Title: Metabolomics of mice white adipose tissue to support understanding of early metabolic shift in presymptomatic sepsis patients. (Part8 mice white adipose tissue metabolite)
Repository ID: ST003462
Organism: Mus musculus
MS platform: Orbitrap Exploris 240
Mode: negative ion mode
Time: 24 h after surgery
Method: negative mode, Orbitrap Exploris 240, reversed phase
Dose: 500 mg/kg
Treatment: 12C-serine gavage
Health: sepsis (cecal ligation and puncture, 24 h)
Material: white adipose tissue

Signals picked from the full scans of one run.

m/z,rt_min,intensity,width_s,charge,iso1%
157.863,14.26,4.1e4,29,-,-
174.952,14.26,4.0e4,28,-,-
165.894,14.26,3.8e4,3,-,-
114.949,14.26,3.7e4,7,-,-
284.878,14.26,3.6e4,5,-,-
222.841,14.26,3.2e4,11,-,-
455.787,14.26,3.1e4,5,-,-
83.931,14.27,5.3e4,26,-,-
312.837,14.27,4.6e4,4,-,-
244.884,14.27,4.1e4,7,-,-
142.929,14.27,3.5e4,8,-,-
678.796,14.27,3.5e4,11,-,-
414.851,14.27,3.4e4,13,-,-
120.908,14.27,2.9e4,6,-,-
519.778,14.29,4.7e4,28,-,-
451.808,14.29,4.4e4,15,-,-
130.984,14.29,3.3e4,11,-,-
265.148,14.30,5.2e4,99,-,-
305.870,14.30,3.9e4,10,-,-
168.836,14.30,3.3e4,24,-,-
582.881,14.30,3.0e4,11,-,-
481.792,14.30,2.9e4,5,-,-
219.951,14.31,1.2e5,10,-,-
102.934,14.31,8.2e4,26,-,-
372.901,14.31,4.3e4,16,-,-
216.870,14.31,3.5e4,32,-,-
550.799,14.31,3.3e4,3,-,-
191.842,14.31,3.3e4,3,-,-
336.846,14.31,2.9e4,9,-,-
544.818,14.32,3.8e4,27,-,-
397.139,14.32,2.8e4,5,-,-
616.768,14.33,4.3e4,7,-,-
285.853,14.33,3.6e4,22,-,-
343.893,14.33,3.4e4,20,-,-
292.883,14.33,2.9e4,5,-,-
172.894,14.34,4.8e4,103,-,-
793.690,14.34,3.6e4,13,-,-
176.949,14.34,3.5e4,28,-,-
365.884,14.35,4.7e4,9,-,-
553.876,14.35,4.1e4,23,-,-
384.874,14.35,4.0e4,9,-,-
214.880,14.35,3.6e4,22,-,-
236.920,14.35,2.8e4,45,-,-
193.839,14.37,4.1e4,10,-,-
246.908,14.37,3.7e4,9,-,-
455.138,14.37,3.3e4,9,-,-
256.921,14.37,2.8e4,6,-,-
634.169,14.37,2.7e4,5,-,-
402.164,14.38,7.8e4,12,-,-
327.906,14.38,3.3e4,26,-,-
429.194,14.38,3.2e4,4,-,-
189.940,14.38,3.0e4,13,-,-
455.786,14.38,2.9e4,5,-,-
487.170,14.39,8.3e4,12,-,-
319.890,14.39,4.4e4,9,-,-
419.240,14.39,4.0e4,9,-,-
187.097,14.39,3.6e4,16,-,-
535.807,14.39,3.4e4,12,-,-
228.897,14.39,3.3e4,9,-,-
556.720,14.39,3.3e4,8,-,-
503.156,14.41,5.7e4,14,-,-
355.849,14.41,4.8e4,17,-,-
204.897,14.41,4.4e4,9,-,-
500.156,14.41,4.2e4,12,-,-
594.838,14.41,4.2e4,20,-,-
410.198,14.41,3.8e4,6,-,-
588.103,14.41,3.8e4,6,-,-
418.846,14.41,3.6e4,20,-,-
261.881,14.41,3.1e4,7,-,-
340.203,14.41,3.0e4,7,-,-
162.934,14.41,3.0e4,6,-,-
305.910,14.41,3.0e4,6,-,-
425.170,14.42,1.4e5,12,1,31
470.198,14.42,9.0e4,12,-,-
209.919,14.42,4.8e4,5,-,-
250.884,14.42,4.6e4,37,-,-
501.155,14.42,4.2e4,12,-,-
262.858,14.42,3.4e4,8,-,-
206.855,14.42,3.3e4,9,-,-
587.126,14.42,3.1e4,6,-,-
383.190,14.43,9.4e4,11,-,-
445.239,14.43,6.3e4,17,-,-
464.803,14.43,4.4e4,35,-,-
542.179,14.43,3.1e4,7,-,-
575.126,14.44,5.5e4,14,-,-
426.829,14.44,4.7e4,59,-,-
565.097,14.44,4.4e4,13,-,-
342.854,14.44,4.4e4,64,-,-
624.756,14.44,3.9e4,11,-,-
372.901,14.44,3.9e4,12,-,-
264.889,14.44,3.7e4,22,-,-
701.154,14.44,3.4e4,6,-,-
336.846,14.44,3.1e4,4,-,-
404.954,14.44,3.0e4,7,-,-
403.850,14.44,3.0e4,9,-,-
456.132,14.45,9.5e4,14,-,-
466.161,14.45,7.5e4,11,-,-
462.877,14.45,6.5e4,12,-,-
633.167,14.45,6.5e4,14,-,-
444.106,14.45,5.9e4,14,-,-
461.216,14.45,4.7e4,9,-,-
104.929,14.45,4.3e4,34,-,-
451.808,14.45,3.2e4,3,-,-
155.897,14.45,3.1e4,11,-,-
174.961,14.45,3.0e4,20,-,-
186.113,14.45,3.0e4,6,-,-
450.842,14.45,2.7e4,5,-,-
227.887,14.45,2.6e4,10,-,-
712.459,14.46,5.9e4,10,1,50
446.103,14.46,5.8e4,17,-,-
544.819,14.46,4.4e4,12,-,-
192.890,14.46,3.9e4,7,-,-
538.187,14.46,3.8e4,7,-,-
186.934,14.46,3.4e4,7,-,-
473.191,14.47,8.5e4,13,-,-
305.870,14.47,5.6e4,5,-,-
440.155,14.47,5.5e4,14,-,-
201.867,14.47,3.4e4,5,-,-
290.890,14.47,3.2e4,14,-,-
100.953,14.47,3.0e4,26,-,-
157.881,14.47,2.8e4,6,-,-
306.908,14.48,3.5e4,11,-,-
502.157,14.48,3.0e4,4,-,-
156.895,14.49,4.8e4,68,-,-
678.795,14.49,4.6e4,8,-,-
541.824,14.49,3.5e4,16,-,-
446.832,14.49,3.4e4,5,-,-
158.893,14.49,3.2e4,14,-,-
617.766,14.49,3.1e4,5,-,-
550.799,14.49,3.0e4,8,-,-
493.820,14.49,2.8e4,4,-,-
223.951,14.50,4.6e4,54,-,-
318.798,14.50,4.5e4,34,-,-
320.834,14.50,3.0e4,9,-,-
384.874,14.51,4.1e4,11,-,-
237.959,14.51,3.1e4,7,-,-
154.974,14.53,4.1e4,7,-,-
261.881,14.53,4.1e4,5,-,-
141.936,14.53,3.9e4,9,-,-
234.932,14.53,3.1e4,8,-,-
167.924,14.53,2.8e4,3,-,-
191.937,14.53,2.7e4,3,-,-
175.961,14.54,6.7e4,7,-,-
518.831,14.54,4.4e4,49,-,-
231.871,14.54,3.2e4,15,-,-
538.826,14.54,3.0e4,11,-,-
455.787,14.54,2.7e4,6,-,-
481.793,14.54,2.7e4,4,-,-
89.941,14.55,4.4e4,57,-,-
463.891,14.55,3.6e4,9,-,-
517.779,14.55,3.6e4,9,-,-
355.850,14.55,3.4e4,4,-,-
256.921,14.56,3.8e4,7,-,-
437.814,14.56,3.3e4,5,-,-
189.889,14.57,4.3e4,18,-,-
178.961,14.57,3.4e4,5,-,-
426.102,14.57,2.9e4,5,-,-
308.864,14.58,4.7e4,28,-,-
748.724,14.58,4.6e4,16,-,-
133.904,14.58,4.3e4,20,-,-
539.826,14.58,3.8e4,10,-,-
224.909,14.58,3.7e4,17,-,-
394.817,14.58,3.6e4,12,-,-
219.951,14.59,1.2e5,15,-,-
131.944,14.59,4.3e4,34,-,-
365.884,14.59,4.1e4,17,-,-
414.851,14.59,3.6e4,7,-,-
244.884,14.59,3.2e4,5,-,-
186.934,14.59,3.1e4,3,-,-
206.855,14.60,5.5e4,23,-,-
130.984,14.60,3.2e4,14,-,-
246.908,14.60,3.2e4,5,-,-
178.904,14.60,3.1e4,18,-,-
519.778,14.60,3.1e4,12,-,-
347.841,14.60,2.7e4,7,-,-
276.896,14.61,4.4e4,28,-,-
257.919,14.61,3.5e4,9,-,-
340.203,14.61,3.3e4,9,-,-
172.893,14.62,3.8e4,13,-,-
333.864,14.62,3.1e4,7,-,-
535.807,14.63,3.0e4,7,-,-
260.902,14.65,3.5e4,28,-,-
522.776,14.65,3.2e4,3,-,-
778.712,14.65,3.2e4,7,-,-
468.816,14.66,3.8e4,7,-,-
218.868,14.66,2.8e4,18,-,-
417.849,14.67,4.5e4,10,-,-
617.768,14.67,3.8e4,9,-,-
238.858,14.67,3.4e4,10,-,-
344.864,14.67,3.4e4,13,-,-
603.795,14.67,2.7e4,5,-,-
102.934,14.68,6.6e4,7,-,-
162.933,14.68,3.7e4,9,-,-
251.915,14.68,3.0e4,8,-,-
538.801,14.69,4.2e4,7,-,-
285.853,14.69,3.7e4,3,-,-
517.779,14.69,3.0e4,8,-,-
178.949,14.69,2.8e4,5,-,-
553.876,14.69,2.8e4,7,-,-
236.879,14.69,2.7e4,7,-,-
186.114,14.69,2.7e4,3,-,-
192.890,14.70,3.8e4,11,-,-
355.849,14.70,3.2e4,16,-,-
367.877,14.70,3.2e4,16,-,-
426.829,14.71,4.2e4,4,-,-
320.833,14.71,3.6e4,9,-,-
191.842,14.71,3.4e4,26,-,-
219.951,14.72,1.0e5,3,-,-
204.974,14.73,4.2e4,20,-,-
147.935,14.73,4.2e4,11,-,-
340.203,14.73,3.3e4,7,-,-
464.803,14.73,3.3e4,7,-,-
147.942,14.73,2.8e4,7,-,-
309.174,14.73,2.7e4,5,-,-
327.906,14.73,2.7e4,5,-,-
138.899,14.73,2.7e4,5,-,-
102.933,14.74,6.5e4,5,-,-
766.695,14.74,3.0e4,5,-,-
335.881,14.74,2.9e4,12,-,-
193.997,14.74,2.8e4,17,-,-
178.961,14.74,2.7e4,9,-,-
290.890,14.76,3.3e4,5,-,-
793.690,14.77,4.4e4,28,-,-
222.841,14.77,4.2e4,4,-,-
195.855,14.77,3.0e4,13,-,-
187.873,14.77,2.8e4,6,-,-
200.859,14.78,9.7e4,3,-,-
202.929,14.78,3.6e4,7,-,-
385.163,14.78,3.5e4,10,-,-
201.866,14.78,3.3e4,13,-,-
136.906,14.78,3.2e4,20,-,-
425.170,14.78,3.0e4,8,-,-
397.138,14.78,2.9e4,5,-,-
159.887,14.79,4.3e4,61,-,-
550.799,14.79,3.7e4,9,-,-
404.954,14.79,3.5e4,8,-,-
285.853,14.79,3.4e4,7,-,-
538.826,14.79,2.9e4,13,-,-
102.934,14.80,5.8e4,4,-,-
384.873,14.80,4.4e4,5,-,-
305.870,14.80,3.9e4,11,-,-
463.890,14.80,3.8e4,11,-,-
189.889,14.80,2.9e4,5,-,-
460.213,14.80,2.9e4,3,-,-
367.877,14.80,2.8e4,5,-,-
641.777,14.80,2.6e4,6,-,-
748.724,14.81,2.8e4,9,-,-
669.749,14.82,3.6e4,30,-,-
147.939,14.82,3.5e4,33,-,-
413.195,14.82,2.9e4,5,-,-
128.871,14.83,3.9e4,11,-,-
158.893,14.83,3.6e4,13,-,-
133.903,14.83,3.2e4,7,-,-
306.908,14.83,3.1e4,13,-,-
261.881,14.83,2.8e4,9,-,-
176.949,14.84,3.8e4,13,-,-
556.720,14.84,3.6e4,17,-,-
522.777,14.84,3.4e4,7,-,-
246.908,14.84,3.3e4,3,-,-
100.953,14.84,3.0e4,6,-,-
538.801,14.84,3.0e4,12,-,-
102.934,14.85,6.1e4,3,-,-
348.839,14.85,3.3e4,5,-,-
330.899,14.85,3.1e4,5,-,-
444.879,14.85,2.7e4,5,-,-
220.945,14.85,2.7e4,7,-,-
154.974,14.87,3.4e4,20,-,-
171.947,14.87,3.1e4,6,-,-
325.906,14.87,2.9e4,3,-,-
553.877,14.87,2.8e4,8,-,-
402.851,14.87,2.8e4,9,-,-
221.843,14.88,3.2e4,8,-,-
202.929,14.89,3.1e4,5,-,-
159.878,14.90,3.0e4,7,-,-
754.077,14.91,5.0e4,5,1,58
557.813,14.91,2.7e4,7,-,-
219.951,14.92,1.1e5,12,-,-
141.936,14.92,2.9e4,7,-,-
248.922,14.92,2.8e4,5,-,-
136.892,14.93,3.5e4,5,-,-
199.851,14.93,3.3e4,5,-,-
744.048,14.93,3.1e4,3,-,-
210.916,14.94,4.2e4,5,-,-
460.213,14.94,3.6e4,3,-,-
